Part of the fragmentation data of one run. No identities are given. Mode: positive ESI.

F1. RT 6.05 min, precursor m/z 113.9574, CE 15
76.623   1.00

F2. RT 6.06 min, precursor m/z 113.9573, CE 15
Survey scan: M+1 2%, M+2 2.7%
51.462   0.20
51.467   0.48
53.361   0.14
57.448   0.21
59.432   0.19
61.540   0.15
63.696   0.26
66.280   0.17
74.971   0.46
77.661   0.29
85.824   0.31
93.779   0.20
98.579   0.48
99.826   0.37
104.501   0.22
109.671   1.00

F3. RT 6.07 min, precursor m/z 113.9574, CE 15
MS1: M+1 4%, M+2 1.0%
64.940   0.38
73.874   0.27
90.038   1.00
111.848   0.38

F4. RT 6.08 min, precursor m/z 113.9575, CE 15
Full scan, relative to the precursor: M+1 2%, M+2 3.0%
55.014   0.25
79.038   0.43
81.062   0.27
92.950   0.27
95.969   0.26
111.111   1.00

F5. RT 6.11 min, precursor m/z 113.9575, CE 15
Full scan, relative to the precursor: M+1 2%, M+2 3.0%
93.619   1.00

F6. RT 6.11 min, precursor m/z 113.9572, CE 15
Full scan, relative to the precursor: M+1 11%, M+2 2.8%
54.022   0.36
56.222   1.00
58.274   0.51
67.711   0.32
80.072   0.28
106.122   0.70

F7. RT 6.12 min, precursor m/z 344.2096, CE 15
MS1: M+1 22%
85.021   0.24
86.025   0.43
179.890   0.58
189.109   0.49
204.803   0.31
232.120   0.45
234.941   0.38
244.811   0.97
265.073   0.49
291.054   0.36
293.711   0.61
297.088   0.66
302.081   0.28
311.721   0.21
344.210   1.00

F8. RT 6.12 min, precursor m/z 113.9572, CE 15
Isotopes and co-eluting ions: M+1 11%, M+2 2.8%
72.932   0.65
108.854   1.00

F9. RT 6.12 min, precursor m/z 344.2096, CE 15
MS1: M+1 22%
85.022   0.63
137.957   0.93
141.895   0.34
144.097   1.00
169.041   0.93
178.172   0.30
196.844   0.74
224.780   0.24
265.000   0.40
291.961   0.64
307.037   0.93
327.023   0.30
344.208   0.43

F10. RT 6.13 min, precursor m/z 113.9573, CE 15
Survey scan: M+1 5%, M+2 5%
60.062   1.00
87.904   0.63
109.124   0.69

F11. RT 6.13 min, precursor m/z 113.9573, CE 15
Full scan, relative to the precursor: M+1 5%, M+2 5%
70.492   0.81
83.712   1.00
100.038   0.67

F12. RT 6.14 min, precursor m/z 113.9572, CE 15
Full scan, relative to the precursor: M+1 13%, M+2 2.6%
57.051   0.63
85.954   0.74
93.029   0.54
109.923   1.00

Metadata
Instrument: Waters SYNAPT G2-S
